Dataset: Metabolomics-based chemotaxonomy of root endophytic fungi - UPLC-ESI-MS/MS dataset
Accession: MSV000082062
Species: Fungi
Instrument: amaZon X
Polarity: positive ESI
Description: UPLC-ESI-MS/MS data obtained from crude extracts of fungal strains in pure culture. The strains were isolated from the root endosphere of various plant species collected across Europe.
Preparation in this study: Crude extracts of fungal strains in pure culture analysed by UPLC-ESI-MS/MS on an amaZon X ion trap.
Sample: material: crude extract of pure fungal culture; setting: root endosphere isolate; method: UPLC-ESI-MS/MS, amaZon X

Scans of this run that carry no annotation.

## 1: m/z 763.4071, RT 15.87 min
Abundant (50-100%) | 446.9593	482.0219	554.1467	681.5068	682.3168	683.2493
Less abundant (15-50%) | 290.9308	490.3344	629.3035	661.3657	664.1771	683.4123	702.3660	744.5882	745.5846
Low abundance (0-15%) | 479.9592	665.4578	685.4413	744.3026	761.6420

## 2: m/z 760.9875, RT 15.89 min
Abundant (50-100%) | 681.1192	681.4640	682.2446
Less abundant (15-50%) | 287.0222	561.1600	680.8855	682.4473	745.3666
Low abundance (0-15%) | 276.8334	332.9905	349.1714	544.8661	545.2438	621.5201	656.3973	664.4905	680.4889	683.3107	683.5002	691.3965	700.3038	713.3019	744.5535

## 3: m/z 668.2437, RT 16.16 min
Abundant (50-100%) | 587.3217
Less abundant (15-50%) | 586.3274	588.2831
Low abundance (0-15%) | 584.4293	589.3868

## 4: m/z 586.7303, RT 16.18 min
Abundant (50-100%) | 530.2214
Less abundant (15-50%) | 474.1438	475.1157	531.2391
Low abundance (0-15%) | 287.0843	476.0936	539.1466

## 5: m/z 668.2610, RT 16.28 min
Abundant (50-100%) | 587.2830
Less abundant (15-50%) | 391.0850	453.1335	586.1746	626.3967
Low abundance (0-15%) | 331.0830	338.9905	394.9590	411.9868	418.9577	444.0216	493.0223	579.2719	584.3652	586.4468	586.7158	587.7463	588.2781	624.1852	647.5592

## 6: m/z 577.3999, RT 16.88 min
Abundant (50-100%) | 242.8968	341.0232	575.2691
Less abundant (15-50%) | 211.0534	239.8331	265.0599	293.9584	296.9905	307.9907	494.1779	495.0372	559.2734	559.5603
Low abundance (0-15%) | 247.1049	265.3183	277.9800	292.8618	322.9272	447.1115	476.9579	495.8598	496.2386	507.1100	533.3300	549.1969	573.8859

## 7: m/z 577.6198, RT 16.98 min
Abundant (50-100%) | 392.9284	445.8974	495.0698
Less abundant (15-50%) | 177.2096	219.1780	246.9594	264.9479	277.0541	282.1155	294.9898	497.0629	558.4589	559.2716
Low abundance (0-15%) | 209.8665	214.8946	297.3343	313.0224	336.1772	351.0104	452.9897	458.0520	503.2672	557.8640

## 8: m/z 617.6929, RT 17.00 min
Abundant (50-100%) | 361.0817	461.1154	536.1680	537.3878
Less abundant (15-50%) | 176.9595	180.0501	187.0217	291.0529	312.9594	313.1808	319.2407	336.9598	338.9591	339.2482	362.0526	401.0531	463.1465	499.1785	534.1478	535.1098	590.7715	599.3064	601.3970	603.4910	612.7722	615.6210
Low abundance (0-15%) | 247.0823	258.9582	283.1140	307.1448	365.2038	457.2090	533.8018	535.9290	537.1089	589.6458

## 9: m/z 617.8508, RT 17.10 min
Abundant (50-100%) | 305.0106	310.8345	335.1006	361.0596	422.2275	537.0542	583.1157	595.3969
Less abundant (15-50%) | 336.1762	338.9902	360.0517	435.1153	437.1151	563.1177
Low abundance (0-15%) | 374.9544	408.5040	534.8964	601.5793

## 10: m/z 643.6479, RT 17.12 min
Abundant (50-100%) | 288.9757	326.8970	360.9804	430.9593	560.1926	563.0531	624.4022
Less abundant (15-50%) | 212.8647	246.8654	309.0530	361.3094	381.0066	394.4317	410.9655	426.7618	546.2404	596.3339	625.7718	626.7095	636.0226
Low abundance (0-15%) | 283.2084	338.9889	362.1136	450.8333	458.8924	473.1796	479.0845	502.1411	539.1104	559.8949	562.0805	563.3208	570.0574	606.6143	625.3666	626.0073

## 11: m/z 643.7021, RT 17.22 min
Abundant (50-100%) | 361.0839	481.1154	624.0222
Less abundant (15-50%) | 307.3024	321.0843	514.9907	545.2103	547.2092	562.1779	563.1005	582.2698	625.7219	626.0311

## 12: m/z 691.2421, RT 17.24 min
Abundant (50-100%) | 391.0586	550.5486	551.3909	571.3403	644.3539
Less abundant (15-50%) | 332.8660	391.2218	406.0179	408.0388	410.0410	447.0841	451.9046	454.1154	459.0219	549.3092	549.4926	608.2109	610.1164	610.3428	645.3363	655.3037	671.4818	672.4908	681.0259	689.4505
Low abundance (0-15%) | 232.0532	389.0529	391.9905	409.0477	417.9591	422.1469	533.1783	550.2099	644.8024	645.1213	667.7160

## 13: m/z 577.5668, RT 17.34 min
Abundant (50-100%) | 395.0218	478.8658	485.2404	503.3703
Less abundant (15-50%) | 179.1452	265.1885	282.1782	315.0847	338.7401	365.9268	372.0839	437.3351	452.2079	459.0527	477.1140	494.4579
Low abundance (0-15%) | 248.0734	294.2048	313.1735	518.1068	559.2552

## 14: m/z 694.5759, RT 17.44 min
Abundant (50-100%) | 409.9930	429.9223
Less abundant (15-50%) | 309.9598	335.9297	410.9688	648.3590
Low abundance (0-15%) | 197.8969	239.8908	251.8497	267.9990	268.8967	281.9033	292.0841	305.8969	313.1782	331.9905	333.0675	333.9279	336.9226	340.8657	372.8401	387.8351	402.1697	402.8126	403.8967	404.9286	409.0172	411.0736	430.1303	430.7420	496.0234	573.2408	574.2093	620.1779	659.3030	666.1800

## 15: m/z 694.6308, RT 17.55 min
Abundant (50-100%) | 335.9821	409.9824	429.9789
Less abundant (15-50%) | 309.9827	410.9044	648.3109
Low abundance (0-15%) | 209.8338	226.8341	233.7717	241.0217	247.8966	263.7410	283.9593	293.7094	303.8966	311.2748	319.7729	339.0533	370.2413	383.8970	389.3364	407.3323	412.1154	422.1172	422.3404	425.9177	428.9765	430.8725	552.4554	613.4598	615.1790	633.2725	647.1786	647.4369	648.4418	649.4011

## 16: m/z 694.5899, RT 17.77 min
Abundant (50-100%) | 335.9778	409.8580
Less abundant (15-50%) | 237.8342	334.0349	402.3343	410.8806	559.7407	613.0552
Low abundance (0-15%) | 242.3027	250.9905	251.9590	285.9907	309.9248	335.0526	354.3978	379.9281	391.9981	402.6843	404.3260	404.7714	410.1836	411.9590	427.8654	429.8615	430.0754	454.2406	552.1776	555.7098	580.5844	606.1024	615.0212	647.3965	654.2724	666.1772	670.7728	674.8340
